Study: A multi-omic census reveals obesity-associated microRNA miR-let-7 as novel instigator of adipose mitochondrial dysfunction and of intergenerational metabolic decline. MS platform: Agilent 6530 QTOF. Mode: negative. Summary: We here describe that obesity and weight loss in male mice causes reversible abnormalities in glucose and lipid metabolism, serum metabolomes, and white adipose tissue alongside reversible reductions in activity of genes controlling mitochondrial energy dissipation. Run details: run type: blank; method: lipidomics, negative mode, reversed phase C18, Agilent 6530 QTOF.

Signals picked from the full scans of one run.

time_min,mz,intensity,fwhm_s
0.15,146.968,1.8e3,13
0.16,233.025,2.5e3,9
0.23,197.047,1.8e3,6
0.28,224.022,1.9e3,10
0.30,520.907,1.1e4,29
0.30,233.026,7.1e3,29
0.30,1040.033,2.4e3,4
0.38,955.970,3.7e4,28
0.46,957.967,1.3e4,28
0.51,113.069,3.2e3,7
0.54,226.976,1.3e4,26
0.56,1035.991,4.5e4,28
0.59,1036.993,6.1e3,28
0.61,113.070,3.0e3,4
0.62,1034.234,8.7e4,27
0.63,1033.988,1.1e6,28
0.64,1647.989,8.2e3,28
0.67,1336.756,1.9e3,10
0.67,384.932,7.6e3,29
0.67,1064.807,3.7e3,23
0.75,792.857,8.5e3,28
0.75,656.881,8.5e3,29
0.75,928.832,4.7e3,18
0.76,232.973,8.0e3,4
0.77,499.169,4.7e3,6
0.77,134.864,2.4e3,5
0.77,446.203,2.2e3,6
0.77,314.978,2.2e3,5
0.77,353.200,2.0e3,6
0.77,218.931,4.0e3,6
0.77,871.519,2.3e3,3
0.77,249.973,1.9e3,3
0.78,851.535,1.2e4,4
0.78,321.206,9.0e3,4
0.78,365.231,6.9e3,3
0.78,291.162,6.2e3,2
0.78,157.121,5.2e3,4
0.78,631.404,5.1e3,3
0.78,216.933,5.0e3,6
0.78,895.561,4.8e3,3
